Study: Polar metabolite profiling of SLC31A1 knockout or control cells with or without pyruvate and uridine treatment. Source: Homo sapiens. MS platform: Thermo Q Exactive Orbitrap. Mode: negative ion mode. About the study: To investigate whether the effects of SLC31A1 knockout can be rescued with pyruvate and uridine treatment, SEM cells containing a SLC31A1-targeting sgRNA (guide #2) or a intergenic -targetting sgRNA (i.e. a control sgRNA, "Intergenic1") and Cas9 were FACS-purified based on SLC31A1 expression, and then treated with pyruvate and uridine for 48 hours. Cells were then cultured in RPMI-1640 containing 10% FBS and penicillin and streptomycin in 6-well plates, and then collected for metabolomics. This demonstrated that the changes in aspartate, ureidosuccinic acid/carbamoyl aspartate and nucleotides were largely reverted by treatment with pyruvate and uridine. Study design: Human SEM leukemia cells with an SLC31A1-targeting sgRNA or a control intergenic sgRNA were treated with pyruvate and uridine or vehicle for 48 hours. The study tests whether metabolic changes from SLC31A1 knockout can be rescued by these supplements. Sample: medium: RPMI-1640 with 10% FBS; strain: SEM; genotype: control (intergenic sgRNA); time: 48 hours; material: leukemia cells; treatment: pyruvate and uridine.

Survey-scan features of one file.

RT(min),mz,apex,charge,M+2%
0.36,138.020,5.6e5,-,-
0.53,88.004,2.1e5,-,-
0.60,194.906,3.5e5,-,-
0.62,138.020,5.1e5,-,-
0.67,80.965,5.1e5,-,-
0.84,138.020,5.4e5,-,-
1.06,138.020,5.5e5,-,-
1.06,88.004,2.2e5,-,-
1.27,116.929,2.4e5,-,-
1.45,865.510,1.2e5,1,-
1.45,819.523,9.0e4,1,-
1.48,747.522,3.2e5,-,-
1.48,911.571,1.3e5,-,-
1.48,534.303,9.1e4,-,-
1.48,867.524,7.5e4,-,-
1.50,484.305,2.6e5,1,-
1.50,465.305,7.3e4,-,-
1.50,788.551,1.3e6,1,16
1.50,325.185,1.1e6,1,-
1.50,654.305,7.9e5,1,5
1.50,883.541,7.0e5,1,-
1.50,836.551,4.4e5,1,-
1.50,834.534,3.4e5,-,-
1.50,861.557,3.1e5,1,-
1.50,786.535,3.0e5,1,-
1.50,810.534,3.0e5,-,-
1.50,835.538,2.9e5,-,-
1.50,838.567,2.5e5,1,-
1.50,339.201,2.3e5,-,-
1.50,812.549,2.2e5,-,-
1.50,265.148,1.9e5,-,-
1.50,626.274,1.6e5,-,-
1.50,98.398,1.3e5,-,-
1.50,945.362,1.2e5,-,-
1.50,857.526,1.0e5,-,-
1.50,775.554,1.0e5,-,-
1.50,913.586,9.6e4,-,-
1.50,393.769,7.5e4,-,-
1.50,909.555,7.2e4,-,-
1.52,311.169,9.5e5,1,-
1.53,135.030,5.2e5,-,-
1.53,284.260,3.9e5,-,-
1.53,764.530,3.4e5,1,-
1.53,767.550,3.2e5,-,-
1.53,760.520,2.6e5,1,-
1.53,751.554,1.9e5,-,-
1.53,863.571,1.7e5,-,-
1.53,774.546,1.2e5,-,-
1.53,463.265,8.0e4,-,-
1.54,379.057,6.4e5,-,-
1.54,423.056,6.0e5,-,-
1.54,422.950,4.6e5,-,-
1.54,297.153,4.5e5,1,-
1.54,378.967,4.0e5,-,-
1.54,312.291,2.5e5,1,-
1.54,328.286,1.6e5,-,-
1.54,269.249,1.5e5,-,-
1.54,363.978,1.0e5,-,-
1.54,282.280,9.1e4,-,-
1.55,260.993,4.1e5,1,-
1.55,224.002,4.1e5,-,-
1.55,748.533,2.7e5,-,-
1.55,383.000,2.4e5,-,-
1.55,185.969,2.3e5,-,-
1.55,151.981,2.3e5,-,-
1.55,738.512,1.4e5,1,-
1.55,298.943,8.2e4,-,-
1.57,305.019,2.4e5,1,-
1.57,698.562,1.2e5,-,-
1.57,288.016,7.9e4,-,-
1.57,289.024,7.5e4,-,-
1.57,349.009,1.5e6,1,8
1.57,347.035,1.4e6,1,6
1.57,276.988,8.3e5,1,13
1.57,766.546,8.1e5,-,-
1.57,275.979,7.3e5,-,-
1.57,180.013,5.5e5,-,-
1.57,420.034,4.8e5,1,-
1.57,281.249,4.3e5,1,-
1.57,248.080,3.9e5,2,-
1.57,447.135,3.3e5,1,-
1.57,168.966,3.1e5,-,-
1.57,722.517,3.1e5,-,-
1.57,227.202,2.7e5,-,-
1.57,105.751,1.9e5,-,-
1.57,894.592,1.8e5,-,-
1.57,94.753,1.8e5,-,-
1.57,290.991,1.8e5,-,-
1.57,422.771,1.7e5,-,-
1.57,241.217,1.5e5,-,-
1.57,334.002,1.5e5,-,-
1.57,337.013,1.5e5,-,-
1.57,164.018,1.4e5,-,-
1.57,341.061,1.1e5,-,-
1.57,229.986,8.9e4,-,-
1.57,285.263,8.6e4,-,-
1.59,454.969,1.4e6,1,-
1.59,265.029,1.0e6,1,6
1.59,391.025,4.3e5,1,-
1.59,259.984,3.5e5,-,-
1.59,379.207,1.5e5,-,-
1.59,257.990,1.5e5,-,-
1.59,318.998,1.5e5,-,-
1.59,506.979,1.5e5,-,-
1.59,388.061,1.2e5,-,-
1.59,316.011,9.6e4,-,-
1.60,408.981,7.6e5,1,21
1.60,212.002,4.0e5,-,-
1.60,793.548,3.3e5,-,-
1.60,742.543,2.2e5,-,-
1.60,239.060,1.3e5,-,-
1.60,749.537,1.3e5,-,-
1.60,768.556,1.3e5,-,-
1.60,225.010,8.8e4,-,-
1.60,182.028,8.5e4,-,-
1.60,303.015,7.2e4,-,-
1.60,486.941,7.0e4,-,-
1.60,129.056,6.9e4,-,-
1.62,239.129,1.3e5,-,-
1.62,870.593,4.6e5,1,-
1.62,798.254,3.7e5,1,-
1.62,750.551,3.6e5,-,-
1.62,868.578,3.4e5,1,-
1.62,842.563,3.0e5,1,-
1.62,844.578,2.3e5,1,-
1.62,274.003,1.8e5,-,-
1.62,154.997,1.6e5,-,-
1.62,892.577,1.6e5,-,-
1.62,233.155,1.3e5,-,-
1.62,896.607,1.2e5,-,-
1.62,866.561,1.2e5,-,-
1.62,747.521,1.0e5,-,-
1.62,213.186,1.0e5,-,-
1.62,156.001,9.9e4,-,-
1.62,856.614,9.8e4,-,-
1.62,277.975,7.3e4,-,-
1.62,297.048,7.0e4,-,-
1.64,309.171,6.8e5,1,-
1.64,528.273,1.2e5,-,-
1.65,846.594,9.0e5,1,-
1.65,792.544,6.5e5,-,-
1.65,818.560,5.2e5,1,-
1.65,794.557,1.9e5,-,-
1.65,205.160,1.6e5,-,-
1.65,223.029,1.1e5,-,-
1.65,716.527,9.8e4,-,-
1.65,828.580,8.3e4,-,-
1.65,895.595,7.3e4,-,-
1.65,251.483,7.2e4,-,-
1.67,269.140,1.2e5,-,-
1.67,258.008,1.4e5,-,-
1.67,854.598,1.1e5,-,-
1.67,112.988,9.9e4,-,-
1.67,114.020,7.9e4,-,-
1.67,172.958,6.9e4,-,-
1.70,774.548,9.9e4,-,-
1.70,116.928,8.3e4,-,-
1.70,211.134,8.2e4,-,-
1.72,763.567,5.5e5,1,15
1.72,860.616,1.6e5,1,-
1.72,761.552,8.8e4,-,-
1.72,86.025,8.7e4,-,-
1.72,163.025,7.1e4,-,-
1.75,226.029,1.1e5,-,-
1.75,778.571,9.1e4,-,-
1.75,790.552,8.3e4,-,-
1.75,142.999,7.3e4,-,-
1.75,834.590,6.9e4,-,-
1.79,257.980,2.1e5,-,-
1.80,153.991,1.5e5,-,-
1.80,806.597,1.0e5,-,-
1.80,244.986,9.7e4,-,-
1.80,137.024,7.9e4,-,-
1.80,135.971,7.8e4,-,-
1.81,423.074,1.2e5,-,-
1.81,422.903,7.1e4,-,-
1.81,556.327,7.0e4,-,-
1.82,153.992,1.9e5,-,-
1.82,179.017,1.7e5,-,-
1.82,584.359,1.4e5,1,-
1.82,423.230,1.4e5,-,-
1.82,776.564,1.1e5,-,-
1.82,457.975,1.0e5,-,-
1.82,156.996,9.2e4,-,-
1.82,150.015,9.1e4,-,-
1.82,213.186,8.5e4,-,-
1.82,139.023,7.0e4,-,-
1.84,349.978,2.7e5,-,-
1.84,108.004,1.5e5,-,-
1.84,383.008,1.2e5,-,-
1.86,485.992,2.8e5,-,-
1.86,426.989,1.9e5,-,-
1.86,551.959,1.6e5,-,-
1.86,353.975,7.2e4,-,-
1.87,456.975,3.4e5,-,-
1.87,350.985,2.3e5,-,-
1.87,393.022,1.8e5,-,-
1.87,458.970,1.6e5,-,-
1.87,379.206,1.5e5,-,-
1.87,251.483,1.4e5,-,-
